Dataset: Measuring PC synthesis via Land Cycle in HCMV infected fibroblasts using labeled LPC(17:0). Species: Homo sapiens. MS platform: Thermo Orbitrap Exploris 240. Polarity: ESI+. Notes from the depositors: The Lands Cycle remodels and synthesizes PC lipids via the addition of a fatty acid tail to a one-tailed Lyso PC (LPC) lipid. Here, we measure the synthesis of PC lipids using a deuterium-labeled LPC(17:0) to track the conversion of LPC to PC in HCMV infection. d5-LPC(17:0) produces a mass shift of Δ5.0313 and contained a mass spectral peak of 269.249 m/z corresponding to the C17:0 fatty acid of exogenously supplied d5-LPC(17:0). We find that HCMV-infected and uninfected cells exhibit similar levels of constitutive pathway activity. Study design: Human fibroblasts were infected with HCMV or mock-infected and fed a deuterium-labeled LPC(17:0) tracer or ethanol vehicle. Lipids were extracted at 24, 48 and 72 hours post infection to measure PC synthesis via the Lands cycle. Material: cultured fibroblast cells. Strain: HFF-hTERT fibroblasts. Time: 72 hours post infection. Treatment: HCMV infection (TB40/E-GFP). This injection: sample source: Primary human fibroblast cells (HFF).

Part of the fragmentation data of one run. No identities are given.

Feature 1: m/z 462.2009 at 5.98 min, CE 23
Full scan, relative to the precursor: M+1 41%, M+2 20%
masses <- c(78.897, 201.065, 202.078, 203.201, 289.319, 296.328, 359.767)
heights <- c(35, 31, 100, 31, 34, 33, 31)

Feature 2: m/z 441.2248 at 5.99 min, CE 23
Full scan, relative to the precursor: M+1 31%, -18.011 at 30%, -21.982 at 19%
masses <- c(54.069, 70.988, 106.995, 117.871, 134.082, 188.942, 202.078, 260.021, 274.867, 370.676, 385.233, 441.225)
heights <- c(1, 1, 1, 2, 1, 1, 6, 2, 2, 1, 2, 100)

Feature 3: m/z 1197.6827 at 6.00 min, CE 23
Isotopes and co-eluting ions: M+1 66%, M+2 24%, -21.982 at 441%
masses <- c(202.078, 297.030, 336.067, 595.433, 884.607, 885.611, 1179.674, 1180.672, 1197.684)
heights <- c(2, 1, 15, 1, 15, 2, 18, 3, 100)

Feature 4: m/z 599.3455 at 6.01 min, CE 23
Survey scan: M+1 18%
masses <- c(133.933, 202.078, 220.230, 265.845, 314.084, 315.086, 404.089, 420.458, 476.052, 590.340, 590.839, 599.345)
heights <- c(9, 40, 9, 9, 100, 9, 9, 9, 9, 21, 12, 88)

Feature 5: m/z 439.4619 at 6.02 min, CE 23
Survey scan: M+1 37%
masses <- c(68.952, 73.997, 202.078, 328.727)
heights <- c(21, 22, 100, 23)

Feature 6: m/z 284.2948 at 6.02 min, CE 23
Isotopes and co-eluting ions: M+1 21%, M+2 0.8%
masses <- c(202.078, 284.295)
heights <- c(1, 100)

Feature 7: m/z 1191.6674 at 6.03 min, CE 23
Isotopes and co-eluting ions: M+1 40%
masses <- c(202.078, 261.027, 289.249, 321.050, 400.080, 503.420, 542.300, 562.025, 780.530, 827.932, 884.608, 885.599, 900.578, 901.586, 1027.205, 1149.055, 1173.657, 1191.673)
heights <- c(10, 4, 3, 4, 3, 3, 30, 4, 4, 3, 16, 3, 28, 4, 4, 4, 5, 100)

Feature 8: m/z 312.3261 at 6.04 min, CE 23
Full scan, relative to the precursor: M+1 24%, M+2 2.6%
masses <- c(202.078, 312.326)
heights <- c(1, 100)

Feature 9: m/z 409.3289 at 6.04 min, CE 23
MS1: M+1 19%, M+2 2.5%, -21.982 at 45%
masses <- c(64.983, 89.113, 179.201, 198.871, 202.078, 203.081, 228.285, 391.112, 409.328)
heights <- c(1, 1, 1, 1, 3, 1, 1, 1, 100)

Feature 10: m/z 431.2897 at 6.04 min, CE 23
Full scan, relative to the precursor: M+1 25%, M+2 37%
masses <- c(91.057, 130.015, 202.078, 230.152, 343.014, 348.653, 350.952, 359.029, 361.026, 426.930)
heights <- c(29, 23, 59, 15, 23, 18, 16, 23, 100, 16)

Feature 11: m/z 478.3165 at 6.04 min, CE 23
masses <- c(65.577, 66.147, 67.551, 72.657, 87.307, 121.714, 166.725, 202.078, 208.501, 272.608, 308.502, 444.879)
heights <- c(26, 23, 21, 20, 21, 23, 22, 100, 22, 21, 23, 21)

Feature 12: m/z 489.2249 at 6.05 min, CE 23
masses <- c(202.078, 321.124, 377.188, 418.996, 433.250, 489.225)
heights <- c(11, 5, 79, 4, 97, 100)

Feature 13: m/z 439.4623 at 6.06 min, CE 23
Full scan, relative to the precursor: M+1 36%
masses <- c(80.037, 85.033, 133.862, 140.056, 202.078, 290.943, 294.294)
heights <- c(27, 29, 34, 26, 100, 25, 30)

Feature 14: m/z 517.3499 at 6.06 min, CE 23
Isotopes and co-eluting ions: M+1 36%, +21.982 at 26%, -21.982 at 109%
masses <- c(80.948, 84.035, 84.975, 131.831, 160.208, 201.012, 202.078, 203.082, 229.952, 443.276, 449.172, 457.387, 473.361, 475.402, 517.350)
heights <- c(3, 1, 1, 1, 1, 1, 5, 2, 1, 3, 2, 2, 1, 2, 100)

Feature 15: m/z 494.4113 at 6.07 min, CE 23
masses <- c(113.066, 202.078, 397.274, 406.091, 453.337)
heights <- c(19, 100, 27, 20, 37)

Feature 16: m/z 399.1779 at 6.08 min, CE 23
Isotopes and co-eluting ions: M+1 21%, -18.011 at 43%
masses <- c(50.078, 57.070, 69.010, 71.085, 81.070, 85.101, 116.107, 118.987, 127.112, 128.115, 134.117, 155.143, 156.147, 202.078, 214.917, 380.353, 381.355, 399.178)
heights <- c(1, 2, 1, 2, 3, 1, 3, 1, 3, 2, 3, 2, 1, 3, 1, 2, 2, 100)

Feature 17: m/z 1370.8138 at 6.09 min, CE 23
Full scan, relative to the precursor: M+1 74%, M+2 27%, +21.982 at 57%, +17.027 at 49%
masses <- c(186.076, 202.078, 204.087, 264.268, 274.093, 292.103, 366.139, 516.515, 534.525, 696.578, 858.633, 1061.711)
heights <- c(25, 7, 100, 13, 10, 12, 19, 10, 40, 14, 10, 11)

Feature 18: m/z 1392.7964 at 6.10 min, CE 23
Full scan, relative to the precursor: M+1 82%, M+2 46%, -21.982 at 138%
masses <- c(1101.703, 1102.706, 1103.715)
heights <- c(32, 100, 4)

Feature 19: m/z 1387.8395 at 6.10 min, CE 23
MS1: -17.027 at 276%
masses <- c(163.855, 180.143, 186.076, 202.078, 202.883, 204.087, 265.721, 355.145, 366.141, 413.707, 474.355, 534.524, 696.582, 1277.756, 1304.600)
heights <- c(15, 18, 22, 56, 17, 100, 18, 15, 19, 17, 15, 33, 19, 19, 18)

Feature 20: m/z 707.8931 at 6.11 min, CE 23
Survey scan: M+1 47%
masses <- c(162.077, 184.073, 202.078, 314.085, 315.089, 707.892)
heights <- c(9, 52, 21, 100, 11, 38)

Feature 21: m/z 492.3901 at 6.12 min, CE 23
masses <- c(89.070, 202.078, 203.082, 374.437, 395.309, 431.171)
heights <- c(22, 100, 25, 19, 22, 19)

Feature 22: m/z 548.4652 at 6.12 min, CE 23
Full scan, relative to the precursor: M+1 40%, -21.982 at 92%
masses <- c(59.087, 70.962, 169.927, 184.114, 202.078, 255.955, 435.438, 454.486, 548.465)
heights <- c(2, 2, 2, 2, 9, 2, 2, 2, 100)

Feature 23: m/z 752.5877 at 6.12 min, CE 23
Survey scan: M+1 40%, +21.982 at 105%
masses <- c(184.073, 202.078, 227.201, 752.588)
heights <- c(11, 5, 100, 20)

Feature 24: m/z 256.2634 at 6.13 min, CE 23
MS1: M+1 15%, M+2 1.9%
masses <- c(202.077, 256.263)
heights <- c(1, 100)

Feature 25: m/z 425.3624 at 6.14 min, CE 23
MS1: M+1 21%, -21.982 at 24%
masses <- c(54.928, 57.070, 60.072, 60.092, 71.086, 74.989, 81.070, 85.101, 95.086, 99.081, 109.101, 127.112, 155.143, 168.833, 183.174, 202.078, 422.662, 425.365)
heights <- c(1, 7, 2, 1, 2, 2, 11, 4, 5, 4, 4, 4, 13, 2, 3, 6, 1, 100)

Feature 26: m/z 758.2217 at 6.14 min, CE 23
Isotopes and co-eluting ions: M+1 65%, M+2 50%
masses <- c(149.045, 167.055, 184.073, 202.078, 221.085, 225.043, 239.095, 281.051, 295.105, 299.062, 341.018, 355.070, 359.029, 415.037, 429.089, 503.107, 617.515, 625.239)
heights <- c(9, 7, 66, 14, 15, 6, 23, 31, 11, 100, 7, 41, 41, 38, 53, 53, 12, 5)

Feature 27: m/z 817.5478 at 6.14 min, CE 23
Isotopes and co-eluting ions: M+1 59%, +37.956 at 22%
masses <- c(184.073, 202.078, 203.083, 211.929, 228.935, 283.019, 294.353, 433.234, 459.249, 479.217, 505.232, 796.807)
heights <- c(100, 45, 11, 10, 9, 49, 11, 25, 15, 14, 42, 12)

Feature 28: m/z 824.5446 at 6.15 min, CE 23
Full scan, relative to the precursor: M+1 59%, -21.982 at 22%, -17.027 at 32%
masses <- c(87.090, 158.979, 183.118, 184.073, 193.017, 202.078, 221.773, 342.229)
heights <- c(4, 5, 4, 100, 4, 22, 5, 4)

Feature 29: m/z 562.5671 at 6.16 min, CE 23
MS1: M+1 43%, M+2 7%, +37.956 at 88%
masses <- c(202.078, 281.296, 562.567)
heights <- c(1, 1, 100)

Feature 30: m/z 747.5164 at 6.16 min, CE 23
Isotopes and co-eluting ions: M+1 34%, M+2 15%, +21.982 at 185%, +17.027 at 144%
masses <- c(82.010, 184.073, 185.077, 202.078, 345.891, 492.124, 639.540, 676.532)
heights <- c(6, 100, 17, 35, 8, 6, 7, 8)
